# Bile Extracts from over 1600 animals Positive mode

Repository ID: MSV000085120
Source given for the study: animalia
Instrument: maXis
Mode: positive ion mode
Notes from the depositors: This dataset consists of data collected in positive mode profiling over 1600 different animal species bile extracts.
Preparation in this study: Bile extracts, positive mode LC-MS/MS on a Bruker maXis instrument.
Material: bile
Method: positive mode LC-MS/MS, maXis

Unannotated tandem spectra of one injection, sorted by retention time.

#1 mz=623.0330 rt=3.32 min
<peaks>
pk 289.944 8
pk 331.953 12
pk 351.956 8
pk 393.970 26
pk 413.976 19
pk 415.970 13
pk 455.988 21
pk 457.983 8
pk 475.992 22
pk 477.987 40
pk 540.007 100
pk 541.009 10
pk 558.018 37
pk 623.033 96
</peaks>

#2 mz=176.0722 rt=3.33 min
<peaks>
pk 103.056 14
pk 130.066 100
pk 131.068 11
</peaks>

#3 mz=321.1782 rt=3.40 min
<peaks>
pk 121.065 18
pk 126.027 16
pk 129.101 23
pk 130.083 17
pk 140.108 100
pk 160.093 21
pk 163.120 13
pk 203.145 33
pk 220.173 17
pk 229.106 13
pk 241.100 16
pk 243.112 22
pk 283.103 15
pk 285.116 27
</peaks>

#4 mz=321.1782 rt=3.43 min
<peaks>
pk 198.087 27
pk 210.089 26
pk 212.097 27
pk 213.101 33
pk 226.074 23
pk 227.120 47
pk 228.098 20
pk 240.090 29
pk 241.097 100
pk 242.107 27
pk 255.112 93
pk 256.100 63
pk 257.101 27
pk 283.102 36
</peaks>

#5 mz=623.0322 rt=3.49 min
<peaks>
pk 289.943 5
pk 331.953 11
pk 351.961 8
pk 393.971 18
pk 413.976 14
pk 415.973 13
pk 455.989 18
pk 457.983 5
pk 475.994 22
pk 477.989 38
pk 540.006 93
pk 541.008 12
pk 558.017 33
pk 623.031 100
</peaks>

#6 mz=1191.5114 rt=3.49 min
<peaks>
pk 337.251 7
pk 462.266 100
pk 463.270 33
pk 464.268 9
pk 480.276 69
pk 481.282 19
pk 482.276 6
pk 498.288 44
pk 499.289 12
pk 500.291 3
pk 578.245 12
pk 579.246 2
pk 596.253 2
pk 995.568 2
</peaks>

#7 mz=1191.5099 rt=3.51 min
<peaks>
pk 337.254 7
pk 462.265 100
pk 463.270 29
pk 464.267 11
pk 478.261 2
pk 480.276 63
pk 481.280 18
pk 482.276 5
pk 498.288 40
pk 499.287 13
pk 500.290 4
pk 516.301 2
pk 578.242 11
pk 579.231 2
</peaks>

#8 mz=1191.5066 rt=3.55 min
<peaks>
pk 462.265 97
pk 463.269 34
pk 464.266 9
pk 478.262 18
pk 480.276 71
pk 481.280 24
pk 482.281 9
pk 496.271 100
pk 497.275 39
pk 498.283 49
pk 499.292 14
pk 514.283 15
pk 515.288 8
pk 516.299 16
</peaks>

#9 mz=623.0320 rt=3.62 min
<peaks>
pk 289.944 9
pk 331.952 13
pk 351.960 8
pk 393.969 23
pk 413.976 15
pk 415.972 14
pk 455.986 21
pk 457.979 7
pk 475.993 22
pk 477.988 38
pk 540.005 100
pk 541.007 14
pk 558.017 33
pk 623.032 100
</peaks>

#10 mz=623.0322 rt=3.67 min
<peaks>
pk 289.945 7
pk 331.953 12
pk 351.959 9
pk 393.969 20
pk 413.976 13
pk 415.970 15
pk 455.989 19
pk 457.983 7
pk 475.995 24
pk 477.990 38
pk 540.005 100
pk 541.008 14
pk 558.014 32
pk 623.032 99
</peaks>

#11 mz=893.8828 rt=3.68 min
<peaks>
pk 126.024 8
pk 301.116 6
pk 337.251 5
pk 355.265 4
pk 462.265 29
pk 463.267 9
pk 464.268 3
pk 480.279 100
pk 481.278 29
pk 482.275 10
pk 498.286 18
pk 499.292 6
pk 500.285 3
pk 516.301 5
</peaks>

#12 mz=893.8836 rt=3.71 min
<peaks>
pk 126.027 10
pk 301.119 14
pk 337.250 7
pk 355.257 5
pk 462.263 39
pk 463.256 10
pk 464.280 5
pk 480.276 100
pk 481.275 27
pk 482.281 16
pk 496.274 10
pk 498.220 4
pk 498.285 20
pk 516.303 10
</peaks>

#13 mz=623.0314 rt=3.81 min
<peaks>
pk 289.943 6
pk 331.952 12
pk 351.959 9
pk 393.970 22
pk 413.976 14
pk 415.969 14
pk 455.986 21
pk 457.982 6
pk 475.994 24
pk 477.989 36
pk 540.005 100
pk 541.010 13
pk 558.017 35
pk 623.032 96
</peaks>

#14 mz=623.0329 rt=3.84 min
<peaks>
pk 289.941 5
pk 331.954 12
pk 351.960 8
pk 393.970 20
pk 413.975 14
pk 415.973 13
pk 455.986 19
pk 457.983 6
pk 475.995 21
pk 477.990 36
pk 540.005 94
pk 541.010 13
pk 558.016 32
pk 623.031 100
</peaks>

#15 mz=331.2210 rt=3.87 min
<peaks>
pk 98.095 11
pk 130.067 23
pk 158.118 100
pk 159.097 5
pk 159.122 12
pk 161.132 5
pk 171.086 6
pk 210.089 5
pk 241.103 11
pk 255.112 9
pk 256.093 10
pk 256.119 5
pk 271.119 5
pk 329.224 5
</peaks>

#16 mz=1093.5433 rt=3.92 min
<peaks>
pk 460.252 3
pk 462.267 17
pk 464.181 4
pk 464.281 100
pk 465.284 31
pk 466.279 7
pk 478.256 7
pk 480.277 22
pk 481.281 5
pk 482.290 19
pk 483.295 5
pk 496.272 7
pk 498.284 5
pk 514.282 4
</peaks>

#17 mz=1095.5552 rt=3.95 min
<peaks>
pk 353.246 3
pk 462.260 5
pk 464.281 100
pk 465.285 31
pk 466.282 10
pk 478.260 16
pk 479.263 6
pk 480.273 9
pk 482.293 19
pk 483.295 5
pk 496.275 14
pk 498.280 3
pk 500.297 3
pk 514.282 12
</peaks>

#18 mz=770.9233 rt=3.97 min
<peaks>
pk 307.242 13
pk 325.254 16
pk 335.236 21
pk 353.246 24
pk 371.256 7
pk 460.254 23
pk 478.260 100
pk 479.265 32
pk 480.267 20
pk 496.270 60
pk 497.275 20
pk 498.275 7
pk 514.284 40
pk 515.288 14
</peaks>

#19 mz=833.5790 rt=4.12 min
<peaks>
pk 335.232 11
pk 337.243 6
pk 353.166 8
pk 353.246 100
pk 354.252 21
pk 355.257 32
pk 356.258 11
pk 369.238 12
pk 371.257 69
pk 372.267 11
pk 373.271 25
pk 389.269 14
pk 390.267 9
pk 405.259 5
</peaks>

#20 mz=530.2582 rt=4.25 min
<peaks>
pk 126.023 16
pk 159.122 10
pk 199.146 9
pk 208.066 19
pk 213.163 13
pk 227.141 15
pk 229.161 8
pk 319.239 15
pk 337.251 48
pk 353.249 8
pk 375.156 16
pk 462.266 100
pk 463.273 8
pk 480.277 8
</peaks>

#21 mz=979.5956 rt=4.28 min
<peaks>
pk 319.240 3
pk 337.251 19
pk 338.254 5
pk 428.276 4
pk 446.286 4
pk 462.265 100
pk 463.270 30
pk 464.274 12
pk 480.276 39
pk 481.280 11
pk 482.279 3
pk 498.287 16
pk 499.290 5
pk 516.298 5
</peaks>

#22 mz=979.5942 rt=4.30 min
<peaks>
pk 319.237 4
pk 337.252 24
pk 338.258 6
pk 353.245 3
pk 446.287 3
pk 462.266 100
pk 463.269 29
pk 464.271 9
pk 480.276 39
pk 481.281 12
pk 482.275 3
pk 498.286 12
pk 499.294 4
pk 516.299 5
</peaks>

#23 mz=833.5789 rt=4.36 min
<peaks>
pk 261.147 2
pk 335.236 3
pk 353.247 11
pk 354.250 3
pk 355.262 34
pk 356.266 8
pk 371.256 100
pk 372.260 30
pk 373.270 21
pk 374.272 4
pk 389.266 47
pk 390.271 11
pk 391.277 3
pk 407.275 2
</peaks>

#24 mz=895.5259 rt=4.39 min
<peaks>
pk 335.239 7
pk 353.247 20
pk 354.253 6
pk 355.260 12
pk 356.266 4
pk 371.256 100
pk 372.258 25
pk 373.271 17
pk 374.276 4
pk 389.266 7
pk 510.249 2
</peaks>

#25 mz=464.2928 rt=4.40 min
<peaks>
pk 145.101 57
pk 147.117 55
pk 159.118 63
pk 199.147 67
pk 201.164 53
pk 211.148 68
pk 229.161 49
pk 269.190 48
pk 295.239 51
pk 307.243 88
pk 323.233 100
pk 325.251 70
pk 335.234 75
pk 351.230 72
</peaks>

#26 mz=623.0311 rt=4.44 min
<peaks>
pk 289.944 6
pk 331.955 10
pk 351.959 8
pk 373.964 5
pk 393.969 21
pk 413.977 15
pk 415.972 11
pk 455.983 17
pk 475.993 20
pk 477.988 35
pk 540.006 99
pk 541.008 15
pk 558.016 30
pk 623.032 100
</peaks>

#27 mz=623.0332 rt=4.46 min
<peaks>
pk 289.940 8
pk 331.952 14
pk 351.958 8
pk 393.971 26
pk 413.975 13
pk 415.971 16
pk 455.986 18
pk 457.978 7
pk 475.993 23
pk 477.989 41
pk 540.005 100
pk 541.004 15
pk 558.017 33
pk 623.034 100
</peaks>

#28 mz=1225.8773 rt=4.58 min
<peaks>
pk 337.251 4
pk 355.262 62
pk 356.266 15
pk 357.268 3
pk 371.256 5
pk 373.272 100
pk 374.276 23
pk 375.275 4
pk 389.265 6
pk 390.278 3
pk 391.284 19
pk 392.284 3
pk 407.280 5
pk 408.301 3
</peaks>

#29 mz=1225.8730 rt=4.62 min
<peaks>
pk 337.251 3
pk 355.261 37
pk 356.264 9
pk 373.272 100
pk 374.275 26
pk 375.278 3
pk 391.282 20
pk 392.286 5
pk 817.582 7
pk 818.587 4
</peaks>

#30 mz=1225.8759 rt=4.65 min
<peaks>
pk 337.247 4
pk 353.247 8
pk 355.262 37
pk 356.267 8
pk 357.269 3
pk 371.256 5
pk 373.272 100
pk 374.276 30
pk 389.266 10
pk 390.270 4
pk 391.284 16
pk 392.283 5
pk 407.277 4
pk 817.576 3
</peaks>

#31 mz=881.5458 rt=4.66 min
<peaks>
pk 337.251 12
pk 339.265 6
pk 353.246 13
pk 354.252 5
pk 355.262 88
pk 356.266 21
pk 357.277 65
pk 358.279 17
pk 371.260 7
pk 373.271 100
pk 374.275 25
pk 375.283 8
pk 389.267 7
pk 391.281 8
</peaks>

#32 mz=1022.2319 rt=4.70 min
<peaks>
pk 337.251 3
pk 355.262 32
pk 356.264 9
pk 373.272 85
pk 374.275 24
pk 375.279 4
pk 389.266 2
pk 391.282 100
pk 392.286 27
pk 393.288 4
pk 817.582 19
pk 818.586 11
pk 819.589 3
</peaks>

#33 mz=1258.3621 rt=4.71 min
<peaks>
pk 355.262 20
pk 357.277 27
pk 358.279 6
pk 373.272 65
pk 374.276 19
pk 375.287 16
pk 391.282 100
pk 392.286 29
pk 393.288 6
pk 765.569 4
pk 783.578 12
pk 784.583 5
pk 817.584 21
pk 818.588 12
</peaks>

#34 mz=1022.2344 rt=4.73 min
<peaks>
pk 337.249 3
pk 355.262 37
pk 356.266 9
pk 373.273 100
pk 374.276 26
pk 375.279 3
pk 389.268 2
pk 391.283 95
pk 392.286 26
pk 393.285 5
pk 407.274 2
pk 817.582 14
pk 818.588 6
pk 819.588 2
</peaks>

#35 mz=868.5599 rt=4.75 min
<peaks>
pk 301.175 15
pk 321.218 22
pk 339.230 62
pk 340.232 14
pk 349.215 50
pk 350.220 15
pk 357.241 18
pk 367.225 54
pk 368.230 14
pk 385.237 20
pk 424.245 22
pk 442.254 41
pk 460.268 100
pk 461.271 35
</peaks>

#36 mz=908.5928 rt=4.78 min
<peaks>
pk 339.268 7
pk 464.281 100
pk 465.286 29
pk 466.281 8
pk 482.292 15
pk 483.292 4
pk 500.303 9
pk 501.305 3
</peaks>

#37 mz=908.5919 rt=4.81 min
<peaks>
pk 339.266 13
pk 355.264 9
pk 365.319 54
pk 366.320 13
pk 371.260 9
pk 373.271 11
pk 383.328 11
pk 408.390 24
pk 409.395 12
pk 464.282 100
pk 465.281 28
pk 466.280 14
pk 482.295 17
pk 500.304 15
</peaks>

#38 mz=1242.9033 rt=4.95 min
<peaks>
pk 355.262 23
pk 356.266 5
pk 373.272 73
pk 374.275 19
pk 391.282 11
pk 426.319 100
pk 427.323 27
pk 431.277 10
pk 799.574 8
pk 817.582 60
pk 818.588 33
pk 819.590 9
pk 834.609 9
pk 839.565 6
</peaks>

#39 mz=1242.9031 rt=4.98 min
<peaks>
pk 355.263 25
pk 356.264 6
pk 373.272 89
pk 374.277 25
pk 391.284 15
pk 426.319 100
pk 427.324 28
pk 428.332 5
pk 431.276 7
pk 799.569 8
pk 817.582 44
pk 818.586 23
pk 819.593 7
pk 834.610 5
</peaks>

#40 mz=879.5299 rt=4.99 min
<peaks>
pk 319.242 2
pk 337.250 12
pk 338.256 5
pk 355.262 84
pk 356.265 21
pk 357.271 4
pk 373.272 100
pk 374.274 25
pk 375.279 3
pk 395.253 3
pk 410.408 9
</peaks>

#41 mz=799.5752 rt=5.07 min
<peaks>
pk 159.119 3
pk 247.168 5
pk 261.184 4
pk 327.268 12
pk 328.269 3
pk 337.253 7
pk 355.261 81
pk 356.265 20
pk 357.272 6
pk 371.257 4
pk 373.272 100
pk 374.276 26
pk 391.284 8
pk 413.265 11
</peaks>

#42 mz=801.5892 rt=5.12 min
<peaks>
pk 257.227 3
pk 337.251 7
pk 343.263 6
pk 353.243 4
pk 355.262 100
pk 356.264 28
pk 357.275 11
pk 371.257 5
pk 373.272 64
pk 374.275 17
pk 391.280 9
pk 409.294 3
pk 413.263 24
pk 414.267 4
</peaks>

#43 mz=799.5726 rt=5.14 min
<peaks>
pk 309.257 7
pk 327.267 17
pk 337.251 12
pk 355.262 86
pk 356.266 25
pk 357.276 11
pk 373.271 99
pk 374.274 28
pk 375.278 6
pk 391.282 48
pk 392.286 13
pk 411.249 9
pk 413.265 100
pk 414.269 10
</peaks>

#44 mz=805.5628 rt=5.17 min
<peaks>
pk 355.261 15
pk 356.267 8
pk 357.277 15
pk 358.283 6
pk 373.275 9
pk 374.272 6
pk 375.287 2
pk 411.247 21
pk 412.256 8
pk 413.264 81
pk 414.286 39
pk 415.280 100
pk 416.283 18
pk 432.309 4
</peaks>

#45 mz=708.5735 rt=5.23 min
<peaks>
pk 282.275 11
pk 300.288 19
pk 301.290 3
pk 318.297 100
pk 319.300 16
</peaks>

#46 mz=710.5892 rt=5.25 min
<peaks>
pk 282.279 14
pk 283.283 2
pk 300.287 21
pk 301.290 5
pk 318.297 100
pk 319.185 4
pk 319.248 2
pk 319.303 18
pk 320.298 3
</peaks>

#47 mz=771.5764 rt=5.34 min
<peaks>
pk 309.257 61
pk 310.261 18
pk 337.251 21
pk 341.247 10
pk 343.262 30
pk 344.266 9
pk 355.261 89
pk 356.266 33
pk 357.273 16
pk 359.257 7
pk 373.273 100
pk 374.277 40
pk 391.282 39
pk 392.284 12
</peaks>

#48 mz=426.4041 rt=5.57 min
<peaks>
pk 100.077 49
pk 114.092 3
pk 171.150 14
pk 188.176 6
pk 296.294 100
pk 297.298 16
pk 298.303 3
pk 310.311 38
pk 311.313 8
pk 367.366 3
pk 408.394 6
pk 409.380 13
pk 410.377 4
pk 426.402 97
</peaks>

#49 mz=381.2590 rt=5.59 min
<peaks>
pk 129.073 4
pk 159.115 3
pk 174.127 3
pk 187.155 3
pk 209.107 3
pk 225.131 3
pk 260.243 3
pk 262.246 3
pk 281.148 3
pk 296.292 6
pk 337.278 6
pk 361.317 5
pk 379.184 3
pk 381.257 100
</peaks>

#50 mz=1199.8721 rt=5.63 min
<peaks>
pk 357.276 2
pk 415.280 100
pk 416.283 27
pk 417.286 4
pk 433.291 17
pk 434.294 5
pk 807.575 25
pk 808.578 13
pk 809.582 4
</peaks>

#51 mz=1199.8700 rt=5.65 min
<peaks>
pk 413.264 21
pk 414.267 6
pk 415.279 100
pk 416.283 26
pk 417.286 4
pk 433.290 16
pk 434.294 4
pk 807.574 23
pk 808.578 12
pk 809.579 3
</peaks>

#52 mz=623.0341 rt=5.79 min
<peaks>
pk 289.942 6
pk 331.952 10
pk 351.960 11
pk 393.969 21
pk 413.978 15
pk 415.968 10
pk 455.989 21
pk 457.986 6
pk 475.991 18
pk 477.989 37
pk 540.005 100
pk 541.008 11
pk 558.016 24
pk 623.032 86
</peaks>

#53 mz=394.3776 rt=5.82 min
<peaks>
pk 95.047 1
pk 139.128 1
pk 147.117 1
pk 156.149 1
pk 157.102 1
pk 239.237 1
pk 256.272 1
pk 310.308 12
pk 311.304 3
pk 336.328 1
pk 375.336 1
pk 392.330 1
pk 392.360 1
pk 394.377 100
</peaks>

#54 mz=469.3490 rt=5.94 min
<peaks>
pk 135.088 7
pk 184.067 5
pk 198.055 6
pk 266.281 28
pk 284.287 12
pk 296.218 6
pk 309.286 5
pk 310.239 7
pk 310.270 5
pk 427.282 8
pk 427.315 7
pk 467.292 5
pk 467.354 7
pk 469.345 100
</peaks>

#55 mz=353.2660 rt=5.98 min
<peaks>
pk 121.106 14
pk 158.100 11
pk 159.116 10
pk 182.192 11
pk 184.072 70
pk 242.209 15
pk 264.268 54
pk 265.267 11
pk 333.339 17
pk 338.334 20
pk 351.259 29
pk 351.296 13
pk 351.336 100
pk 353.268 27
</peaks>

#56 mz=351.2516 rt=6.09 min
<peaks>
pk 125.005 9
pk 126.125 16
pk 184.075 100
pk 264.268 49
pk 265.273 13
pk 317.291 15
pk 318.292 8
pk 319.231 20
pk 320.244 8
pk 331.306 7
pk 349.236 27
pk 349.308 12
pk 349.341 10
pk 351.256 33
</peaks>

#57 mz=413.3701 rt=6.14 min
<peaks>
pk 95.076 14
pk 121.066 15
pk 130.089 100
pk 147.117 46
pk 157.104 13
pk 159.118 14
pk 201.167 13
pk 225.160 13
pk 268.303 14
pk 291.279 18
pk 350.339 21
pk 358.284 14
pk 411.310 42
pk 413.374 35
</peaks>

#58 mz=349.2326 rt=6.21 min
<peaks>
pk 111.078 3
pk 112.087 3
pk 131.083 3
pk 134.100 4
pk 184.073 13
pk 192.165 4
pk 209.111 5
pk 218.192 6
pk 264.271 7
pk 265.137 4
pk 333.329 3
pk 346.345 17
pk 347.347 62
pk 349.232 100
</peaks>

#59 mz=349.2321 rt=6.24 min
<peaks>
pk 105.074 5
pk 119.085 7
pk 133.102 5
pk 137.088 5
pk 184.074 20
pk 204.178 5
pk 264.233 6
pk 264.265 10
pk 265.278 6
pk 346.344 20
pk 347.213 5
pk 347.285 12
pk 347.342 67
pk 349.231 100
</peaks>

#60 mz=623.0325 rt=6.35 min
<peaks>
pk 289.946 8
pk 331.958 17
pk 351.957 11
pk 353.954 8
pk 393.970 21
pk 413.977 11
pk 415.969 17
pk 455.984 20
pk 475.996 20
pk 477.988 42
pk 540.006 100
pk 541.009 13
pk 558.018 33
pk 623.033 81
</peaks>

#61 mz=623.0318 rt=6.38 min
<peaks>
pk 184.072 9
pk 289.938 9
pk 331.957 15
pk 351.960 13
pk 353.961 9
pk 393.966 19
pk 413.978 12
pk 415.971 19
pk 455.985 17
pk 475.996 26
pk 477.989 42
pk 540.007 100
pk 558.018 39
pk 623.032 79
</peaks>

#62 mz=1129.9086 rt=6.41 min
<peaks>
pk 149.133 3
pk 169.123 2
pk 195.137 4
pk 209.154 3
pk 223.168 3
pk 245.226 3
pk 249.183 3
pk 263.200 2
pk 323.272 4
pk 341.282 15
pk 342.286 4
pk 359.292 100
pk 360.296 27
pk 361.299 3
</peaks>

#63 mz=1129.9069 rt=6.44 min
<peaks>
pk 177.161 6
pk 223.171 4
pk 245.217 4
pk 263.194 5
pk 341.238 5
pk 341.279 15
pk 359.292 100
pk 360.295 34
pk 666.480 9
pk 667.487 5
pk 725.559 35
pk 726.526 8
pk 726.563 15
pk 727.576 6
</peaks>

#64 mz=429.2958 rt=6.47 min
<peaks>
pk 109.105 6
pk 121.104 3
pk 133.102 4
pk 145.104 3
pk 147.119 4
pk 163.111 3
pk 189.162 3
pk 282.280 3
pk 366.298 7
pk 377.313 3
pk 393.313 3
pk 427.287 3
pk 427.358 5
pk 429.295 100
</peaks>

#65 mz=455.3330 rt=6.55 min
<peaks>
pk 115.036 8
pk 121.100 5
pk 165.088 5
pk 184.078 7
pk 215.177 5
pk 237.131 5
pk 357.293 6
pk 363.299 6
pk 399.315 5
pk 421.291 5
pk 452.351 7
pk 453.322 13
pk 453.390 6
pk 455.336 100
</peaks>

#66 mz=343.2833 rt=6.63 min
<peaks>
pk 109.105 6
pk 119.088 8
pk 124.999 14
pk 153.079 5
pk 184.075 100
pk 213.149 8
pk 250.214 6
pk 256.264 7
pk 264.273 35
pk 265.266 8
pk 270.171 5
pk 327.011 5
pk 327.076 10
pk 341.264 42
</peaks>

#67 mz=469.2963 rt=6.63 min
<peaks>
pk 98.985 24
pk 116.066 10
pk 121.062 10
pk 140.071 10
pk 155.011 100
pk 182.189 11
pk 240.270 14
pk 294.317 22
pk 295.313 15
pk 312.334 10
pk 367.247 11
pk 368.354 11
pk 467.316 22
pk 467.370 11
</peaks>

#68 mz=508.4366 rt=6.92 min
<peaks>
pk 95.081 6
pk 124.999 9
pk 142.029 6
pk 144.106 17
pk 149.130 7
pk 184.074 17
pk 203.187 5
pk 294.318 5
pk 334.351 14
pk 369.344 9
pk 395.324 12
pk 396.320 6
pk 506.436 7
pk 508.432 100
</peaks>

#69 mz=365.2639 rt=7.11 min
<peaks>
pk 123.121 5
pk 131.088 6
pk 133.098 4
pk 145.102 3
pk 147.112 3
pk 157.100 3
pk 159.121 3
pk 161.135 3
pk 183.112 3
pk 215.166 3
pk 254.289 2
pk 296.295 3
pk 322.303 3
pk 365.262 100
</peaks>

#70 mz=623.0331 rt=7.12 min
<peaks>
pk 204.973 7
pk 331.949 12
pk 351.961 11
pk 353.950 7
pk 393.974 21
pk 413.979 19
pk 415.973 18
pk 455.987 25
pk 475.994 21
pk 477.986 43
pk 540.006 98
pk 541.007 9
pk 558.020 29
pk 623.028 100
</peaks>

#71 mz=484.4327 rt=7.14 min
<peaks>
pk 144.104 20
pk 145.072 5
pk 155.008 5
pk 187.086 5
pk 201.069 7
pk 225.046 7
pk 226.044 6
pk 299.061 6
pk 301.055 5
pk 425.354 12
pk 426.363 8
pk 481.363 6
pk 482.410 6
pk 484.435 100
</peaks>

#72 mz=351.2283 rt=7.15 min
<peaks>
pk 95.085 2
pk 111.049 3
pk 125.002 8
pk 184.074 100
pk 185.077 8
pk 208.206 11
pk 264.212 3
pk 264.267 46
pk 265.272 7
pk 266.258 2
pk 322.312 3
</peaks>

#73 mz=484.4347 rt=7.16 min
<peaks>
pk 116.073 7
pk 144.104 18
pk 145.081 6
pk 145.104 7
pk 201.067 22
pk 202.070 9
pk 223.061 6
pk 264.265 11
pk 425.329 8
pk 425.370 17
pk 426.361 6
pk 481.368 11
pk 482.293 5
pk 484.432 100
</peaks>

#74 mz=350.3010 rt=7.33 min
<peaks>
pk 98.987 4
pk 107.086 3
pk 125.002 10
pk 157.102 2
pk 184.074 100
pk 185.069 6
pk 208.207 15
pk 235.167 32
pk 236.178 4
pk 264.268 41
pk 265.270 5
pk 296.302 2
pk 348.362 2
pk 350.300 11
</peaks>

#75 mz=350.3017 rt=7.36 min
<peaks>
pk 98.986 3
pk 107.090 3
pk 121.104 6
pk 125.000 19
pk 165.083 4
pk 184.074 100
pk 185.072 4
pk 193.121 9
pk 194.121 4
pk 208.209 14
pk 235.170 10
pk 264.270 40
pk 265.272 7
pk 350.306 5
</peaks>

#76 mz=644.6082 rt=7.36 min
<peaks>
pk 112.112 3
pk 184.075 14
pk 294.203 4
pk 294.277 69
pk 295.283 15
pk 308.288 7
pk 320.293 52
pk 321.297 10
pk 333.241 4
pk 334.311 9
pk 365.342 3
pk 408.396 4
pk 642.583 3
pk 644.609 100
</peaks>

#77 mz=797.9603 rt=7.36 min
<peaks>
pk 126.056 10
pk 138.055 6
pk 144.066 4
pk 168.068 6
pk 184.075 4
pk 186.076 27
pk 204.086 100
pk 205.090 13
pk 350.146 4
pk 366.139 16
pk 538.520 14
pk 539.522 5
pk 556.527 26
pk 557.532 10
</peaks>

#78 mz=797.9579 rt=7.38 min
<peaks>
pk 126.057 10
pk 138.055 5
pk 144.065 5
pk 168.068 5
pk 184.071 6
pk 186.076 27
pk 187.081 5
pk 204.086 100
pk 205.090 11
pk 366.138 20
pk 538.517 11
pk 539.513 4
pk 556.526 22
pk 557.530 7
</peaks>

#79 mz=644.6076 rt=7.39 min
<peaks>
pk 184.073 69
pk 294.277 74
pk 295.283 15
pk 296.292 9
pk 308.296 12
pk 320.294 47
pk 321.298 14
pk 333.234 7
pk 334.311 7
pk 373.308 7
pk 626.587 5
pk 627.566 5
pk 642.458 5
pk 644.607 100
</peaks>

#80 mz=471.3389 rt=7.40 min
<peaks>
pk 136.075 20
pk 159.091 6
pk 165.058 20
pk 182.084 5
pk 188.072 18
pk 189.072 6
pk 333.188 6
pk 333.242 19
pk 334.243 8
pk 356.319 6
pk 411.307 6
pk 468.311 7
pk 469.338 13
pk 471.340 100
</peaks>

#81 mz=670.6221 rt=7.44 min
<peaks>
pk 320.293 95
pk 321.296 21
pk 322.300 2
pk 334.307 9
pk 391.366 5
pk 408.390 4
pk 652.614 2
pk 653.603 4
pk 670.621 100
</peaks>

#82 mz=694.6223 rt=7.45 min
<peaks>
pk 184.075 6
pk 320.293 60
pk 321.294 11
pk 334.308 6
pk 335.259 9
pk 344.293 60
pk 345.298 11
pk 358.314 6
pk 376.318 14
pk 381.246 5
pk 691.483 8
pk 692.509 5
pk 692.612 7
pk 694.621 100
</peaks>

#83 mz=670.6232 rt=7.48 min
<peaks>
pk 184.073 5
pk 318.276 3
pk 320.294 100
pk 321.297 24
pk 322.296 3
pk 334.305 10
pk 335.256 9
pk 335.314 3
pk 339.283 3
pk 359.255 7
pk 391.364 4
pk 408.395 4
pk 486.421 3
pk 670.623 94
</peaks>

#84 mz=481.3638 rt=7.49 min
<peaks>
pk 121.068 1
pk 173.095 3
pk 175.150 1
pk 184.072 1
pk 186.000 7
pk 187.989 1
pk 209.115 11
pk 271.059 1
pk 299.060 1
pk 449.304 1
pk 465.368 2
pk 479.317 2
pk 479.359 1
pk 481.363 100
</peaks>

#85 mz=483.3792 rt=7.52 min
<peaks>
pk 121.067 4
pk 140.072 12
pk 169.136 4
pk 173.093 8
pk 184.077 5
pk 186.005 6
pk 201.063 5
pk 202.088 5
pk 203.089 5
pk 209.113 23
pk 308.292 5
pk 481.297 14
pk 481.364 62
pk 483.380 100
</peaks>

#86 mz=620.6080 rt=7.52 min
<peaks>
pk 268.268 14
pk 294.274 35
pk 296.291 29
pk 322.306 23
pk 393.973 23
pk 413.972 15
pk 415.972 20
pk 455.988 25
pk 475.992 21
pk 477.988 51
pk 540.006 100
pk 541.006 15
pk 558.015 36
pk 620.607 98
</peaks>

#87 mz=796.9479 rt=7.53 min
<peaks>
pk 168.064 5
pk 184.072 16
pk 186.077 21
pk 204.086 100
pk 205.085 8
pk 264.264 12
pk 365.296 17
pk 366.135 16
pk 451.312 7
pk 452.315 28
pk 453.319 13
pk 454.334 5
pk 518.483 8
pk 536.496 7
</peaks>

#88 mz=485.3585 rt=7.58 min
<peaks>
pk 145.076 3
pk 178.032 2
pk 183.056 3
pk 184.070 2
pk 201.069 16
pk 209.112 3
pk 218.084 4
pk 342.295 3
pk 388.324 9
pk 389.331 2
pk 482.364 5
pk 483.295 4
pk 483.379 14
pk 485.359 100
</peaks>

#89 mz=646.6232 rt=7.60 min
<peaks>
pk 184.073 4
pk 294.277 13
pk 295.284 3
pk 296.293 57
pk 297.296 11
pk 310.309 4
pk 320.292 43
pk 321.295 9
pk 322.309 8
pk 334.307 4
pk 367.368 3
pk 391.370 4
pk 628.618 3
pk 646.623 100
</peaks>

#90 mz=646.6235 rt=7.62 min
<peaks>
pk 184.072 10
pk 294.276 15
pk 296.293 56
pk 297.297 11
pk 310.302 8
pk 320.238 6
pk 320.294 53
pk 321.301 9
pk 322.311 12
pk 334.303 6
pk 367.369 5
pk 408.392 4
pk 629.608 5
pk 646.622 100
</peaks>

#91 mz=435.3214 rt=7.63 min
<peaks>
pk 97.102 2
pk 105.069 2
pk 113.003 9
pk 135.119 2
pk 137.137 2
pk 169.027 7
pk 176.153 2
pk 184.071 2
pk 205.201 2
pk 338.300 5
pk 433.301 2
pk 433.328 3
pk 433.387 2
pk 435.321 100
</peaks>
